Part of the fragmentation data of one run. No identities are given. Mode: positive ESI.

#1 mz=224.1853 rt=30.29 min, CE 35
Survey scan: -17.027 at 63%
177.9667 132
182.8288 816
200.7605 57
205.9913 72
207.0091 999
208.0666 120

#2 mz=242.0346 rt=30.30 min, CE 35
95.1071 117
110.9368 54
112.9203 67
121.1155 86
135.1365 63
145.1456 79
148.9996 99
156.1440 34
158.0834 68
184.1279 38
197.1748 167
200.8990 999
205.0512 226
209.9835 51
223.2454 447
224.1407 421
224.9962 62

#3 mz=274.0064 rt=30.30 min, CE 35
81.1019 171
99.9834 180
133.0006 130
135.0300 294
138.0468 102
163.0699 300
172.9082 72
175.2266 275
184.1051 246
185.1086 146
186.1665 95
187.0909 168
190.0224 213
203.1496 608
210.8394 99
213.9734 207
214.9297 146
218.2112 192
228.2330 143
232.9112 999
239.0427 536
253.9873 579
255.2491 554
256.1601 974
257.1505 645

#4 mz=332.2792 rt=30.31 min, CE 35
199.0611 88
215.9712 70
239.1892 34
251.1562 70
253.0323 123
254.1797 51
260.1602 48
268.9942 270
279.1627 87
287.2702 217
289.0226 33
290.9937 327
309.3844 208
313.9519 999
314.9975 278

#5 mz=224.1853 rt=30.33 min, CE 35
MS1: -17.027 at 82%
178.1142 99
182.9171 805
200.8514 52
207.0690 999
208.0903 120

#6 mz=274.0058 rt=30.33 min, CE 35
94.9879 291
101.0160 53
107.0848 114
108.9683 546
123.0927 151
131.1405 78
146.1121 106
163.1447 999
174.1022 283
177.1243 548
188.0995 79
199.2488 69
215.0274 632
217.2178 296
228.2111 159
229.2028 129
232.1151 350
232.8962 915
239.1792 70
242.2933 97
250.9737 223
255.1968 593
256.3210 258
257.1665 232

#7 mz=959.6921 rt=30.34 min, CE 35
878.8011 999
937.5988 691

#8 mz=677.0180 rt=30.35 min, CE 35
515.2878 999
612.7842 379
641.9837 318

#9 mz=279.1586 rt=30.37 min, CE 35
148.9916 260
166.9070 83
200.8881 38
204.2580 108
204.8602 999
236.1216 30
237.7925 37
243.2579 48
261.1237 143

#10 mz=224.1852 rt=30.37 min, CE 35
177.9348 119
182.1365 63
182.9291 762
200.8305 85
206.9853 999
208.0978 103

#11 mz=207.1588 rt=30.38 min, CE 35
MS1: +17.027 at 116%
89.0015 229
132.9774 526
145.0587 330
151.0141 999
188.9743 102

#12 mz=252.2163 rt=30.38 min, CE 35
192.0597 33
207.0500 999
210.9569 341
228.9704 62
234.0797 202

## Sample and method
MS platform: LTQ-FT (Thermo Fisher Scientific)
Sample: a blank or control run
Data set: LC-MS analysis of parsley
Repository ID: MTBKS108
